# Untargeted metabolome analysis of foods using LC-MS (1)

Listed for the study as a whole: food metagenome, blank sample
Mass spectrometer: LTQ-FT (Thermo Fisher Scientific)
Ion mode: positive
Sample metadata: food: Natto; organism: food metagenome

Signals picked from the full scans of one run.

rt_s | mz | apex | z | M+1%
2833 | 799.481 | 4.9e5 | - | -
2833 | 742.340 | 4.3e5 | - | -
2833 | 383.197 | 3.9e5 | - | -
2833 | 696.782 | 3.5e5 | - | -
2833 | 1224.304 | 3.5e5 | 3 | 139
2833 | 749.413 | 2.6e5 | - | -
2833 | 1223.306 | 2.3e5 | - | -
2833 | 870.721 | 1.8e5 | - | -
2833 | 418.162 | 1.6e5 | - | -
2833 | 1253.602 | 1.4e5 | - | -
2833 | 613.691 | 1.4e5 | - | -
2837 | 1231.664 | 9.7e5 | 1 | 61
2837 | 676.300 | 5.6e5 | 1 | 43
2837 | 1223.967 | 4.1e5 | - | -
2837 | 656.618 | 4.0e5 | - | -
2837 | 631.106 | 3.4e5 | - | -
2837 | 493.267 | 3.3e5 | - | -
2837 | 478.288 | 3.1e5 | 1 | 24
2837 | 614.737 | 2.5e5 | - | -
2837 | 875.499 | 2.4e5 | - | -
2837 | 612.643 | 2.0e5 | - | -
2837 | 630.857 | 1.8e5 | - | -
2837 | 591.671 | 1.8e5 | - | -
2837 | 561.193 | 1.7e5 | - | -
2837 | 675.749 | 1.6e5 | - | -
2840 | 616.333 | 9.1e5 | 2 | 69
2840 | 707.400 | 8.0e5 | - | -
2840 | 713.395 | 6.3e5 | 2 | 84
2840 | 699.389 | 5.3e5 | - | -
2840 | 932.184 | 3.3e5 | - | -
2840 | 435.129 | 2.5e5 | - | -
2840 | 507.254 | 2.2e5 | - | -
2840 | 750.202 | 2.0e5 | - | -
2840 | 889.482 | 1.7e5 | - | -
2844 | 431.266 | 6.7e5 | - | -
2844 | 699.139 | 3.8e5 | 2 | 123
2844 | 767.362 | 3.1e5 | 1 | 54
2844 | 1120.597 | 1.5e5 | - | -
2844 | 904.492 | 1.4e5 | - | -
2848 | 882.533 | 8.2e5 | 1 | 38
2848 | 705.346 | 4.4e5 | - | -
2848 | 610.149 | 1.9e5 | - | -
2848 | 904.813 | 1.6e5 | - | -
2852 | 1004.520 | 6.4e5 | 1 | 47
2852 | 639.158 | 4.8e5 | - | -
2852 | 572.348 | 3.9e5 | - | -
2852 | 655.307 | 2.9e5 | - | -
2852 | 574.363 | 2.5e5 | - | -
2852 | 792.430 | 1.6e5 | - | -
2852 | 489.142 | 1.3e5 | - | -
2856 | 839.533 | 3.4e5 | - | -
2856 | 776.459 | 2.3e5 | - | -
2856 | 541.302 | 2.1e5 | - | -
2856 | 696.773 | 2.1e5 | - | -
2856 | 546.328 | 2.1e5 | - | -
2856 | 691.442 | 2.1e5 | - | -
2856 | 1121.568 | 2.0e5 | - | -
2856 | 1122.593 | 1.4e5 | - | -
2860 | 659.363 | 7.1e5 | 1 | 44
2860 | 695.183 | 5.2e5 | - | -
2860 | 569.244 | 3.1e5 | - | -
2860 | 579.292 | 2.1e5 | - | -
2860 | 760.471 | 1.7e5 | - | -
2860 | 967.418 | 1.7e5 | - | -
2860 | 429.272 | 1.4e5 | - | -
2863 | 527.321 | 7.1e5 | 2 | 61
2863 | 555.282 | 6.9e5 | - | -
2863 | 642.406 | 2.8e5 | - | -
2863 | 750.189 | 2.3e5 | - | -
2863 | 576.338 | 2.2e5 | - | -
2863 | 789.199 | 1.8e5 | - | -
2863 | 1124.095 | 1.7e5 | - | -
2866 | 945.509 | 1.1e6 | 1 | 55
2866 | 426.239 | 6.8e5 | 1 | 29
2866 | 813.464 | 6.5e5 | 1 | 48
2866 | 489.309 | 4.5e5 | - | -
2866 | 509.280 | 4.0e5 | - | -
2866 | 1295.631 | 2.1e5 | - | -
2866 | 621.839 | 2.1e5 | - | -
2866 | 887.957 | 1.5e5 | - | -
2866 | 1224.316 | 1.4e5 | - | -
2868 | 1209.596 | 5.6e5 | 2 | 132
2868 | 1108.063 | 5.4e5 | 1 | 43
2868 | 1313.638 | 4.1e5 | - | -
2868 | 1043.607 | 3.2e5 | 1 | 52
2868 | 927.399 | 1.6e5 | - | -
2868 | 1223.639 | 1.5e5 | - | -
2871 | 449.220 | 1.1e6 | 1 | 22
2875 | 921.442 | 8.3e5 | 1 | 42
2875 | 639.445 | 6.8e5 | - | -
2875 | 433.114 | 6.6e5 | 1 | 28
2875 | 517.134 | 2.6e5 | - | -
2875 | 829.802 | 2.2e5 | - | -
2875 | 1283.630 | 1.9e5 | - | -
2875 | 963.522 | 1.5e5 | - | -
2879 | 988.555 | 6.0e5 | 1 | 63
2879 | 1032.040 | 3.5e5 | 2 | 135
2879 | 830.472 | 2.6e5 | - | -
2879 | 494.778 | 1.9e5 | - | -
2879 | 432.269 | 1.7e5 | - | -
2879 | 688.696 | 1.3e5 | - | -
2883 | 457.339 | 1.3e6 | 1 | 25
2883 | 1253.623 | 6.2e5 | 1 | 67
2883 | 521.334 | 4.7e5 | - | -
2883 | 491.323 | 4.7e5 | - | -
2883 | 743.326 | 4.5e5 | - | -
2883 | 1133.574 | 3.5e5 | 1 | 65
2883 | 451.235 | 3.4e5 | - | -
2883 | 651.447 | 2.6e5 | - | -
2883 | 769.415 | 2.5e5 | - | -
2883 | 905.150 | 2.5e5 | 3 | 129
2887 | 554.393 | 6.1e5 | 1 | 31
2887 | 514.285 | 5.8e5 | 2 | 55
2887 | 1100.647 | 3.8e5 | - | -
2887 | 592.374 | 2.0e5 | - | -
2887 | 600.348 | 1.5e5 | - | -
2887 | 511.350 | 1.4e5 | - | -
2891 | 792.397 | 1.2e6 | 1 | 41
2891 | 826.439 | 5.0e5 | - | -
2891 | 625.428 | 2.4e5 | - | -
2891 | 750.202 | 2.1e5 | - | -
2891 | 392.218 | 2.1e5 | - | -
2895 | 975.518 | 1.3e6 | 1 | 58
2895 | 924.581 | 9.7e5 | - | -
2895 | 245.128 | 8.4e5 | - | -
2895 | 426.239 | 4.4e5 | - | -
2895 | 1312.123 | 3.7e5 | - | -
2895 | 656.818 | 2.4e5 | - | -
2895 | 286.155 | 2.3e5 | - | -
2898 | 1077.551 | 1.0e6 | - | -
2898 | 727.900 | 7.4e5 | 2 | 78
2898 | 388.224 | 6.2e5 | - | -
2898 | 489.308 | 5.5e5 | 1 | 40
2898 | 1194.582 | 5.0e5 | - | -
2898 | 579.134 | 3.0e5 | - | -
2898 | 555.319 | 1.9e5 | - | -
2900 | 1121.574 | 7.7e5 | 1 | 67
2900 | 597.287 | 6.1e5 | 2 | 71
2900 | 1193.565 | 2.9e5 | - | -
2900 | 1079.560 | 2.5e5 | - | -
2900 | 613.833 | 2.2e5 | - | -
2900 | 574.362 | 2.2e5 | - | -
2900 | 1169.674 | 1.8e5 | - | -
2900 | 517.715 | 1.8e5 | - | -
2903 | 511.292 | 3.7e5 | - | -
2903 | 530.334 | 2.2e5 | - | -
2903 | 729.346 | 1.7e5 | - | -
2907 | 580.317 | 8.9e5 | 1 | 30
2907 | 864.440 | 6.3e5 | 1 | 51
2907 | 573.271 | 5.5e5 | 1 | 50
2907 | 1120.599 | 1.9e5 | - | -
2907 | 629.697 | 1.7e5 | - | -
2907 | 422.208 | 1.4e5 | - | -
2907 | 1124.106 | 1.4e5 | - | -
2910 | 995.485 | 3.3e5 | - | -
2910 | 667.345 | 2.7e5 | - | -
2910 | 1019.533 | 2.7e5 | 2 | 119
2910 | 1265.645 | 1.8e5 | - | -
2910 | 1070.643 | 1.3e5 | - | -
2913 | 845.439 | 1.1e6 | 1 | 46
2913 | 717.320 | 8.6e5 | 1 | 33
2913 | 1049.496 | 3.5e5 | 1 | 55
2913 | 554.319 | 3.1e5 | - | -
2913 | 1052.086 | 2.8e5 | - | -
2913 | 589.199 | 2.3e5 | - | -
2913 | 612.643 | 1.7e5 | - | -
2913 | 639.153 | 1.5e5 | - | -
2913 | 588.303 | 1.4e5 | - | -
2913 | 465.251 | 1.3e5 | - | -
2913 | 561.194 | 1.3e5 | - | -
2916 | 431.265 | 1.3e6 | 1 | 27
2916 | 913.543 | 7.9e5 | - | -
2916 | 295.102 | 1.8e5 | - | -
2919 | 1042.545 | 3.9e5 | - | -
2919 | 752.419 | 3.6e5 | - | -
2919 | 848.451 | 2.2e5 | - | -
2919 | 789.203 | 1.7e5 | - | -
2919 | 747.085 | 1.6e5 | - | -
2919 | 255.065 | 1.3e5 | - | -
2922 | 1237.627 | 9.8e5 | 1 | 72
2922 | 962.242 | 2.1e5 | - | -
2922 | 560.330 | 2.1e5 | - | -
2922 | 1023.034 | 1.3e5 | 2 | 148
2924 | 593.254 | 6.8e5 | 1 | 25
2924 | 428.313 | 6.0e5 | 1 | 24
2924 | 556.408 | 4.8e5 | 1 | 31
2924 | 588.379 | 4.6e5 | - | -
2924 | 392.218 | 3.4e5 | - | -
2924 | 1091.576 | 3.1e5 | - | -
2924 | 372.249 | 3.0e5 | - | -
2924 | 843.094 | 2.3e5 | - | -
2927 | 977.454 | 2.8e5 | - | -
2927 | 606.352 | 2.7e5 | - | -
2927 | 640.376 | 2.3e5 | - | -
2927 | 610.417 | 1.7e5 | 1 | 34
2927 | 967.410 | 1.6e5 | - | -
2927 | 645.307 | 1.6e5 | - | -
2927 | 609.145 | 1.4e5 | - | -
2932 | 926.098 | 8.7e5 | 3 | 134
2932 | 497.276 | 6.9e5 | 1 | 29
